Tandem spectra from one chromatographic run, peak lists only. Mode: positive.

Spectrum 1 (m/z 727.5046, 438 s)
147.098 7
161.139 9
191.124 5
235.154 5
250.991 6
254.949 6
255.231 100
256.243 8
261.071 4
262.042 5
268.798 5
311.292 13
386.111 7
387.303 4
420.331 5
436.729 5
443.951 8
469.302 5
477.262 5
525.306 7
556.715 8
562.354 7
617.398 8
623.769 5
633.463 17
634.469 9
648.887 6
652.684 5
655.380 5
664.942 9
682.086 8
701.372 8
719.461 8
723.449 9
725.906 14

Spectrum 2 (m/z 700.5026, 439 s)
255.231 100
256.235 11
683.495 3

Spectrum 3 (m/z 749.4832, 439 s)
195.139 27
243.122 32
251.037 42
256.233 27
320.947 36
338.292 36
341.206 32
369.337 27
378.210 19
436.782 20
450.310 40
456.315 26
459.818 29
463.717 38
477.223 32
508.719 20
519.943 35
521.279 19
524.257 36
537.299 49
542.781 39
565.314 34
626.252 32
691.384 27
713.476 20
732.974 29
745.553 55
746.564 40
747.475 100
747.508 50
747.554 31

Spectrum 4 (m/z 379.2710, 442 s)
314.784 100
335.328 67
343.967 79
359.106 34
377.111 29

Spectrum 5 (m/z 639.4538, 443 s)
103.087 10
110.111 12
241.198 9
253.164 9
255.234 100
256.225 25
256.268 11
259.211 8
269.121 14
277.187 14
278.809 7
311.307 25
361.819 9
366.335 11
375.220 11
387.327 7
388.315 12
420.788 8
443.275 9
461.807 6
468.374 8
493.262 8
541.162 7
549.352 7
559.997 9
590.305 11
611.743 7
615.824 12
616.353 7
622.079 7
622.479 11
623.439 7
637.148 7
637.729 10
637.938 9

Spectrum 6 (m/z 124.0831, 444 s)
92.522 15
124.087 100

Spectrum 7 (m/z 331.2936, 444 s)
110.127 15
112.962 44
131.088 75
145.108 48
149.058 53
155.119 72
164.948 68
224.853 100
249.183 80
313.291 48
314.078 74
322.664 16
329.148 53

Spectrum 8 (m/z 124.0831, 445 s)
123.090 13
124.038 14
124.086 100

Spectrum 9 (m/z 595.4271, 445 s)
135.120 40
214.921 36
255.228 100
262.992 20
311.293 75
326.016 7
331.151 24
353.840 25
368.280 33
390.137 7
392.798 8
441.269 30
453.321 58
494.197 13
511.343 33
537.275 18
540.763 24
579.427 26
581.465 14
587.374 30
587.932 29
593.370 27
593.397 19

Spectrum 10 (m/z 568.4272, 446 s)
103.074 3
255.232 100
256.233 14

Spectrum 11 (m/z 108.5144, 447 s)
87.005 26
88.023 100
92.948 16
97.013 25
98.014 46
100.012 72

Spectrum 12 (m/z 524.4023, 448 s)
103.074 5
147.098 4
167.143 5
191.130 4
255.232 100
256.233 16
313.275 3
388.314 4
498.515 5
507.385 3
507.503 3
519.509 3
520.533 4
521.998 3

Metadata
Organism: Homo sapiens
MS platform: maXis
Study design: Skin swabs from healthy women were analysed by LC-MS/MS to study chemical changes on facial skin relevant to a beauty product. Samples come from several skin sites (A and B series, sites 01-03) across panelists and plates, with blanks and a reference personal care product.
This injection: material: facial skin swab; method: C18 reverse phase, ESI positive, maXis; extract: ethanol-water 1:1; clinical group: healthy
Project: Shiseido skin samples
Keywords: skin, beauty products
